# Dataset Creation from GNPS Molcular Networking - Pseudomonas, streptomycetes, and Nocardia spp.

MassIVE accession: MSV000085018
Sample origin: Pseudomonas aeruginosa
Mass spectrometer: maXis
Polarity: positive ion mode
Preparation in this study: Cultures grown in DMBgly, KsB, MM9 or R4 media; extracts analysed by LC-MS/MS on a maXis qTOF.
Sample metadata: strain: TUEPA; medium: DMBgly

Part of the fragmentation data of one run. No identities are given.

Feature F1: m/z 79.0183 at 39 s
63.998[999] 79.022[421] 61.011[189] 65.993[78] 62.019[59] 63.006[45] 56.966[41] 62.989[35] 65.001[34] 73.041[27] 61.282[23] 66.040[23] 75.496[22]

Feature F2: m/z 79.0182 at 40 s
63.998[999] 79.021[919] 61.011[220] 70.013[88] 65.965[59] 56.967[49] 62.990[41] 65.994[31] 60.974[28] 59.930[27]

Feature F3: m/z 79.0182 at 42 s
63.998[999] 79.021[921] 61.010[150] 62.019[81] 65.965[75] 60.974[47] 63.006[40] 60.987[36] 61.951[36] 65.994[35] 56.966[33] 64.036[33] 67.558[31] 65.003[29] 66.005[29] 66.962[29]

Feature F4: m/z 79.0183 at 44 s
63.998[999] 79.021[994] 62.019[176] 56.964[96] 65.993[92] 61.010[70] 65.966[54] 77.041[52] 66.081[35]

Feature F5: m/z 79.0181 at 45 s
63.998[999] 79.021[223] 62.990[163] 60.974[96] 61.010[89] 60.986[88] 62.018[84] 64.090[58] 65.001[55] 60.957[54] 65.965[50] 65.996[48] 74.931[46] 72.937[43] 65.663[32]

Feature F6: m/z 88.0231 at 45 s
70.065[999] 56.965[80] 72.938[36] 86.059[32] 71.068[28] 60.987[26] 68.049[25] 62.981[24] 72.043[22] 70.999[22] 81.936[21]

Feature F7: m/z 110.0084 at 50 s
99.948[999] 86.993[931] 68.982[771] 56.965[345] 81.939[287] 90.948[287] 105.003[261] 88.989[236] 55.981[228] 96.990[221] 55.935[188] 62.989[180] 80.992[177] 60.957[172] 69.984[167] 70.980[142] 100.949[129] 87.004[124] 78.948[117] 72.937[114] 98.949[112] 79.949[109] 97.991[107] 87.993[104] 102.973[104] 96.009[101] 77.999[96] 70.941[94] 93.056[94] 82.014[91] 101.941[91] 89.994[89] 66.034[86]

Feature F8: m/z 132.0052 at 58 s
80.993[999] 78.997[555] 62.983[497] 99.003[478] 60.986[441] 118.983[362] 84.960[337] 90.978[262] 108.990[250] 122.019[221] 88.013[208] 104.008[190] 126.998[161] 88.981[137] 56.965[114] 88.952[113] 88.993[93] 109.000[85] 97.007[83] 118.996[73] 87.999[63] 104.973[61] 116.933[61] 74.024[58] 111.010[57] 75.027[52] 80.001[48] 90.906[48] 82.982[47] 107.084[47] 125.022[47] 130.018[47] 86.995[46] 95.084[46] 96.990[46] 115.967[46]

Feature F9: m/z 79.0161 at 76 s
63.998[999] 60.975[141] 70.012[59] 62.018[51] 65.992[48] 62.989[46] 65.966[39] 66.018[38]

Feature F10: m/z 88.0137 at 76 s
70.065[999] 72.936[265] 71.068[138] 56.966[127] 81.938[105] 55.935[76] 68.049[72] 70.943[69] 79.942[66] 60.986[64] 58.962[61] 84.960[59] 73.086[58] 62.990[56] 68.982[44] 82.015[41]

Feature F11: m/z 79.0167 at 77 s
63.998[999] 65.993[107] 65.965[92] 62.982[49] 54.984[36] 63.687[32] 61.010[27]

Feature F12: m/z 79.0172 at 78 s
63.997[999] 62.989[171] 60.974[158] 61.008[113] 55.935[75] 65.965[60] 64.996[43]

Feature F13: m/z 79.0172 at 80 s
63.998[999] 62.990[162] 79.021[139] 60.987[116] 72.942[51] 70.012[50] 71.974[44] 64.136[42] 61.010[39] 65.963[37] 56.964[30]

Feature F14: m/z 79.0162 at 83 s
63.998[999] 61.010[243] 60.974[199] 65.965[143] 72.938[127] 62.982[66] 64.999[65] 61.974[53] 56.964[45]

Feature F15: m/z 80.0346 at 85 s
63.998[999] 61.010[186] 65.965[110] 62.989[78] 70.014[55] 56.964[47] 60.987[41]

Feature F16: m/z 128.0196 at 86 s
84.960[999] 78.997[113] 116.931[54] 88.953[53] 56.965[48] 106.992[42] 88.981[37] 99.004[31] 97.008[29] 86.061[26] 116.988[25] 85.964[22] 96.987[22] 102.971[21]

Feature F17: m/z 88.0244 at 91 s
70.065[999] 56.964[135] 72.043[119] 57.934[92] 84.960[84] 72.999[83] 72.936[77] 68.049[70] 71.069[69] 81.937[50] 82.014[49] 55.980[42] 62.982[41] 78.997[41] 60.987[40] 65.042[40] 71.990[38] 55.961[37]

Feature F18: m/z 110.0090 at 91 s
72.937[999] 68.982[972] 99.947[915] 87.005[585] 90.948[555] 86.993[485] 96.989[343] 69.983[310] 56.965[305] 87.995[280] 97.953[220] 60.988[218] 84.959[215] 55.934[185] 70.980[182] 97.991[158] 82.013[142] 94.991[128] 57.935[117] 95.051[117] 101.949[117] 78.014[114] 102.954[114] 71.928[112] 106.999[112] 68.016[109] 83.973[106] 62.982[103] 105.044[101] 66.018[93] 81.937[93] 71.952[90]

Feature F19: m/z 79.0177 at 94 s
63.998[999] 79.021[337] 60.973[103] 65.994[96] 61.010[91] 70.013[87] 65.965[63] 56.966[59] 62.019[55] 65.682[46] 67.355[40] 62.991[38]

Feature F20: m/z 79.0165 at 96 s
63.998[999] 65.994[158] 62.990[126] 65.002[123] 65.965[120] 72.936[61] 61.010[60] 62.019[59] 66.018[56] 60.973[54] 60.985[53] 62.981[42]

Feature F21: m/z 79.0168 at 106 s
63.998[999] 65.994[106] 56.965[100] 72.937[100] 65.964[97] 62.990[89] 61.509[74] 61.010[73] 76.929[65] 69.989[55] 60.986[54] 60.973[48] 77.038[48] 64.986[47] 61.973[38]

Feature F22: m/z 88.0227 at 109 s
70.065[999] 72.937[416] 81.937[333] 56.965[231] 60.987[186] 84.959[186] 72.044[181] 71.068[164] 60.974[114] 88.020[107] 78.996[100] 69.031[78] 55.934[71] 86.062[67] 82.981[59]

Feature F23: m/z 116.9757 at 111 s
78.984[999] 96.995[542] 75.026[215] 56.965[125] 72.937[106] 62.982[90] 102.015[82] 69.070[76] 86.992[66] 60.974[65] 83.015[62] 80.992[55] 60.987[45] 79.021[45] 70.067[44] 90.036[42] 69.943[41] 89.953[40] 86.059[39] 98.063[39] 88.993[38] 72.081[38] 75.053[37] 81.033[37] 96.952[37] 108.032[36] 74.933[35] 67.934[34] 106.023[34] 84.011[33] 90.990[33] 71.024[32] 88.981[32] 89.965[32] 99.002[30] 105.974[30]

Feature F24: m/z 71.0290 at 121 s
56.964[999] 71.028[911] 64.003[661] 61.950[632] 67.997[617] 69.044[367]

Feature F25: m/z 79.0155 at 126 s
63.998[999] 62.988[74] 61.007[69] 56.964[67] 66.001[67] 72.935[59] 65.964[55]

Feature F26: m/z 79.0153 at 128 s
63.998[999] 60.974[173] 64.997[83] 68.053[73] 60.985[61] 72.936[61] 65.965[43]

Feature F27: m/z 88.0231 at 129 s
70.065[999] 72.936[320] 84.960[191] 55.935[183] 56.965[170] 71.940[159] 81.937[151] 82.015[105] 70.942[100] 83.975[86]

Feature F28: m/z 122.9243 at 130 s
84.960[999] 80.050[160] 79.983[62] 82.989[57] 107.060[54] 108.044[54] 99.002[41] 63.993[38] 90.989[38] 117.959[38] 108.998[37] 92.984[37] 118.994[37] 66.043[36] 80.989[36] 96.994[34] 94.066[33] 106.004[32] 81.071[31] 99.948[30] 109.941[30] 56.967[30] 65.964[30] 96.042[30] 108.070[30] 83.061[29] 116.966[29] 80.933[27] 94.040[26] 82.026[26] 72.936[24] 78.034[24] 105.044[24] 91.054[23] 103.055[23]

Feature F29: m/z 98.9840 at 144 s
98.984[999] 80.974[622] 62.963[80] 58.995[30]

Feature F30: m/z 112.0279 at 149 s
82.980[999] 56.965[745] 86.975[221] 84.015[207] 93.020[200] 75.010[191] 66.004[96] 56.999[76] 98.976[57] 100.991[50] 72.937[42] 75.044[39] 87.045[31] 95.025[31] 60.957[25] 94.020[21] 57.033[20] 69.045[20]

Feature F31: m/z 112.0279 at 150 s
82.980[999] 56.965[838] 93.020[269] 84.015[229] 86.975[197] 75.010[124] 66.005[99] 98.975[76] 56.999[67] 74.975[44] 72.937[41] 100.991[39] 97.968[28] 83.984[26] 104.987[25] 60.958[23] 75.044[21]

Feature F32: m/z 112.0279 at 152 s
82.980[999] 56.965[878] 84.015[240] 93.020[215] 86.975[145] 75.009[143] 66.005[138] 98.975[67] 100.991[54] 56.999[48] 83.983[41] 104.986[40] 75.044[33] 60.958[24] 74.976[21]

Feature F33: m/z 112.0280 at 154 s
82.980[999] 56.965[779] 93.020[199] 84.015[157] 86.975[144] 66.004[115] 75.010[86] 98.975[64] 56.999[60] 74.975[51] 100.991[48] 57.034[42] 72.937[40] 60.958[27] 68.965[26] 87.005[24] 58.961[24] 90.948[22]

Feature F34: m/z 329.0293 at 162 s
88.040[999] 134.027[119] 165.999[91] 119.995[75] 136.043[50] 89.043[47] 130.049[42] 175.041[40] 199.986[39] 267.132[37] 131.003[35] 102.055[31] 73.028[27] 71.086[25] 327.045[23] 87.013[23] 162.021[23] 283.025[23] 145.966[22] 85.101[20]

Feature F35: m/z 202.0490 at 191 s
114.971[999] 55.934[442] 117.936[433] 176.980[424] 158.969[365] 124.966[336] 113.964[301] 90.947[249] 135.946[245] 84.960[243] 72.936[222] 56.965[217] 115.975[214] 115.960[210] 128.951[183] 168.965[163] 145.941[137] 189.104[134] 136.951[130] 97.991[124] 133.970[124] 140.960[124] 155.975[124] 178.986[122] 176.970[121] 153.955[117] 96.961[116] 107.950[111] 145.007[111] 85.015[103] 114.949[101] 115.025[101] 81.946[86] 71.087[80] 141.958[80] 82.013[78]

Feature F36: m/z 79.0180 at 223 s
63.998[999] 79.019[207] 65.965[173] 70.012[169] 60.974[126] 72.937[76] 66.001[74] 65.994[65]

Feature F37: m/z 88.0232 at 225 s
70.065[999] 72.937[437] 56.964[266] 81.938[165] 65.964[118] 84.959[105] 86.061[94] 69.035[92] 71.928[71] 57.057[69] 69.931[69]

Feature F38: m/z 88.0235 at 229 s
70.065[999] 72.937[325] 86.061[245] 78.996[160] 81.938[130] 56.965[124] 77.998[102] 82.978[84] 71.068[76] 78.983[76] 69.027[64] 71.940[64] 60.958[52] 84.960[50]

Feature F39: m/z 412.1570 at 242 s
282.094[999] 149.074[681] 293.099[458] 394.147[359] 147.059[330] 134.028[258] 181.047[243] 265.068[233] 283.095[207] 259.112[130] 261.125[126] 395.147[104] 370.885[102] 295.097[91] 150.077[78] 184.097[77] 159.058[70] 338.910[70] 320.900[63] 177.067[59] 202.107[56] 266.067[56] 165.998[55] 211.056[54] 118.033[51] 368.887[51] 284.091[47] 131.065[47] 207.063[47] 341.239[45] 262.129[44] 396.144[44] 236.087[42] 95.086[39] 81.070[37] 98.059[36]

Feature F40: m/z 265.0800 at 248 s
111.081[999] 136.043[187] 112.084[105] 88.022[76] 143.052[55] 95.086[50] 152.037[49] 81.070[40] 90.038[37] 71.085[35] 134.026[34] 188.075[32] 84.960[30] 131.001[29] 102.056[27] 207.039[25] 240.891[25] 91.024[24] 138.036[22]
